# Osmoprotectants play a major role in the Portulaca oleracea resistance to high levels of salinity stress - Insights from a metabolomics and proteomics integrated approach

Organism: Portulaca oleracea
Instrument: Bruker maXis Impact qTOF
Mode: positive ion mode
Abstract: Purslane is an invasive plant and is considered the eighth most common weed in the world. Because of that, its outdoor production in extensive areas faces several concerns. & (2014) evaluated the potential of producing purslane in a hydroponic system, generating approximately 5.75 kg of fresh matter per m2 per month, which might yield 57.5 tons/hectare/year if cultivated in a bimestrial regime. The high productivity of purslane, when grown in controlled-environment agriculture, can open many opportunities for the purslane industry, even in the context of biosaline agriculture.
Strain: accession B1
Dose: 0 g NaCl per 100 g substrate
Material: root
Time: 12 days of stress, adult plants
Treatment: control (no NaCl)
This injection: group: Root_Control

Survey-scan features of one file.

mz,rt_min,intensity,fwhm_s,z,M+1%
922.010,0.07,1.1e6,1,1,14
1221.991,0.07,9.8e5,1,-,-
622.029,0.07,9.2e5,1,-,-
1521.972,0.07,4.7e5,1,-,-
293.284,0.08,1.7e5,1,1,17
335.331,0.08,1.6e5,1,1,25
307.300,0.08,1.5e5,1,1,22
321.315,0.08,1.5e5,1,1,23
291.268,0.08,1.1e5,1,1,18
295.300,0.08,8.0e4,1,1,21
363.362,0.08,4.4e4,1,1,34
349.347,0.08,4.2e4,1,1,29
323.330,0.08,3.4e4,1,1,29
287.237,0.08,2.6e4,1,1,25
333.314,0.08,2.6e4,1,1,26
303.268,0.08,2.6e4,3,1,27
289.252,0.08,2.5e4,3,1,25
347.330,0.08,2.2e4,1,1,33
375.362,0.08,2.1e4,1,1,30
361.346,0.08,2.0e4,1,1,27
315.268,0.08,1.9e4,1,1,23
305.283,0.08,1.9e4,3,1,23
331.300,0.08,1.8e4,3,1,34
317.284,0.08,1.7e4,3,1,21
447.347,0.08,1.4e4,2,1,32
301.252,0.08,1.2e4,1,1,26
377.377,0.08,1.1e4,1,1,22
548.503,0.08,9.8e3,1,1,40
359.331,0.08,7.7e3,1,1,24
405.409,0.08,7.3e3,1,1,43
345.315,0.08,7.3e3,3,1,30
694.141,0.08,7.0e3,3,-,-
343.299,0.08,6.9e3,3,1,35
329.283,0.08,6.9e3,3,1,34
389.378,0.08,6.4e3,3,-,-
403.392,0.08,6.3e3,1,-,-
419.315,0.08,5.9e3,4,1,35
357.314,0.08,5.5e3,3,1,26
373.346,0.08,5.5e3,3,-,-
1557.951,0.08,5.3e3,3,1,32
1307.966,0.08,5.3e3,3,1,33
351.361,0.08,4.9e3,1,-,-
387.361,0.08,4.9e3,1,1,35
391.392,0.08,4.8e3,1,1,42
419.425,0.08,4.7e3,1,1,40
385.345,0.08,3.9e3,1,-,-
289.180,0.08,3.7e3,5,-,-
310.237,0.08,3.7e3,4,-,-
401.377,0.08,3.6e3,3,-,-
311.294,0.08,3.3e3,4,-,-
433.440,0.08,3.2e3,2,-,-
404.396,0.08,3.1e3,3,-,-
399.358,0.08,3.1e3,3,-,-
531.477,0.08,2.7e3,3,-,-
383.330,0.08,2.4e3,3,-,-
427.387,0.08,2.3e3,3,-,-
1310.976,0.08,2.3e3,3,-,-
447.455,0.08,2.3e3,1,-,-
415.393,0.08,2.3e3,3,-,-
501.467,0.08,2.2e3,3,-,-
585.560,0.08,2.1e3,3,-,-
413.373,0.08,2.0e3,3,-,-
380.397,0.08,1.8e3,4,-,-
473.435,0.08,1.8e3,3,-,-
429.408,0.08,1.8e3,3,-,-
1267.045,0.08,1.8e3,3,-,-
1057.983,0.08,1.7e3,3,-,-
543.514,0.08,1.7e3,3,-,-
417.408,0.08,1.6e3,3,-,-
571.545,0.08,1.6e3,3,-,-
641.621,0.08,1.4e3,3,-,-
748.036,0.08,1.3e3,3,-,-
293.175,0.09,1.6e5,3,1,18
294.206,0.09,6.1e4,3,-,-
663.453,0.09,3.4e4,2,1,43
608.472,0.09,1.4e4,2,1,42
696.525,0.09,1.3e4,2,1,36
310.201,0.09,1.3e4,3,-,-
680.480,0.09,1.2e4,3,1,63
522.597,0.09,1.1e4,3,1,42
550.629,0.09,1.1e4,3,1,50
564.446,0.09,9.2e3,2,1,35
309.279,0.09,8.7e3,3,1,25
626.660,0.09,8.7e3,3,1,46
740.551,0.09,7.8e3,2,1,45
598.628,0.09,6.6e3,3,1,48
694.509,0.09,5.7e3,2,-,-
285.221,0.09,5.7e3,3,-,-
305.247,0.09,5.1e3,3,-,-
327.268,0.09,4.6e3,3,-,-
494.566,0.09,4.5e3,2,1,38
299.237,0.09,4.4e3,3,-,-
738.535,0.09,4.1e3,1,1,34
313.252,0.09,4.1e3,3,-,-
304.298,0.09,4.0e3,2,-,-
337.310,0.09,3.9e3,3,-,-
784.577,0.09,3.9e3,2,1,55
325.201,0.09,3.9e3,2,-,-
292.154,0.09,3.4e3,3,-,-
315.155,0.09,3.3e3,3,-,-
562.431,0.09,3.3e3,2,-,-
370.222,0.09,3.2e3,3,-,-
326.269,0.09,3.0e3,3,-,-
326.198,0.09,2.6e3,3,-,-
590.426,0.09,2.5e3,2,-,-
341.283,0.09,2.4e3,3,-,-
546.400,0.09,2.4e3,2,-,-
570.596,0.09,2.4e3,2,-,-
502.373,0.09,2.4e3,2,-,-
309.169,0.09,2.3e3,3,-,-
371.225,0.09,2.3e3,2,-,-
782.560,0.09,2.2e3,2,-,-
296.189,0.09,2.2e3,3,-,-
916.743,0.09,2.1e3,2,-,-
340.394,0.09,2.1e3,2,-,-
369.314,0.09,2.1e3,2,-,-
634.452,0.09,2.1e3,2,-,-
435.361,0.09,2.0e3,2,-,-
960.768,0.09,2.0e3,3,1,61
586.378,0.09,1.9e3,2,-,-
311.237,0.09,1.9e3,3,-,-
356.353,0.09,1.8e3,2,-,-
914.727,0.09,1.8e3,2,-,-
298.274,0.09,1.7e3,2,-,-
326.304,0.09,1.7e3,2,-,-
354.337,0.09,1.6e3,2,-,-
340.284,0.09,1.6e3,2,-,-
313.218,0.09,1.5e3,3,-,-
296.262,0.09,1.5e3,2,-,-
872.718,0.09,1.5e3,2,-,-
828.604,0.09,1.3e3,2,-,-
322.048,0.09,3.0e5,2,1,7
652.499,0.09,1.6e4,2,1,46
299.162,0.09,1.1e4,2,1,19
368.425,0.09,9.5e3,3,1,35
354.284,0.09,8.5e3,2,-,-
650.482,0.09,7.0e3,2,1,36
363.311,0.09,6.6e3,3,-,-
297.239,0.09,6.0e3,2,-,-
606.456,0.09,4.9e3,2,1,43
285.334,0.09,4.5e3,2,-,-
292.191,0.09,4.4e3,2,-,-
298.238,0.09,4.3e3,2,-,-
337.251,0.09,4.1e3,2,-,-
520.420,0.09,4.0e3,2,-,-
352.897,0.09,3.0e3,2,-,-
312.363,0.09,2.8e3,2,-,-
328.321,0.09,2.7e3,2,-,-
388.394,0.09,2.5e3,2,-,-
498.328,0.09,2.1e3,2,-,-
300.290,0.09,2.1e3,2,-,-
308.032,0.09,2.1e3,2,-,-
302.173,0.09,1.6e3,2,-,-
512.416,0.09,1.4e3,6,-,-
430.913,0.10,5.8e4,2,1,7
446.887,0.10,1.3e4,2,-,-
838.837,0.10,8.7e3,2,-,-
294.939,0.10,7.0e3,2,-,-
702.861,0.10,6.9e3,2,-,-
974.811,0.10,6.0e3,2,-,-
566.888,0.10,5.9e3,2,-,-
1110.785,0.10,3.4e3,2,-,-
854.810,0.10,2.6e3,2,-,-
695.144,0.10,2.4e3,3,-,-
990.785,0.10,2.3e3,2,-,-
1246.761,0.10,2.2e3,2,-,-
718.835,0.10,2.1e3,3,-,-
375.002,0.10,1.7e3,2,-,-
1002.782,0.10,1.4e3,2,-,-
295.300,0.11,5.9e4,2,1,22
323.331,0.11,2.7e4,2,1,31
379.394,0.11,5.2e3,2,-,-
1194.817,0.11,4.6e3,2,-,-
374.348,0.11,1.9e3,3,-,-
557.528,0.11,1.5e3,3,-,-
302.218,0.11,1.4e3,2,-,-
622.029,0.12,6.0e5,2,1,10
922.010,0.12,5.2e5,2,1,16
1221.990,0.12,3.0e5,2,1,25
1521.971,0.13,1.4e5,2,1,33
659.984,0.14,3.4e3,3,-,-
1259.944,0.14,5.3e3,2,1,27
1559.926,0.15,4.6e3,3,1,38
959.964,0.15,4.4e3,4,1,26
310.913,0.40,2.0e3,45,-,-
288.921,0.53,3.9e3,45,-,-
457.262,0.53,1.6e3,7,-,-
297.878,0.60,1.7e3,35,-,-
424.896,0.65,1.5e3,46,-,-
356.909,0.66,1.7e3,43,-,-
304.896,0.70,2.0e3,15,-,-
362.926,0.70,2.0e3,52,-,-
284.957,0.83,1.9e3,41,-,-
1521.970,0.86,4.9e3,2,-,-
1222.990,0.86,2.7e3,2,-,-
329.172,0.91,3.0e3,85,-,-
318.133,0.92,8.9e3,3,1,27
436.139,0.92,6.4e3,5,1,24
358.151,0.92,2.6e3,3,-,-
506.216,0.92,1.9e3,3,-,-
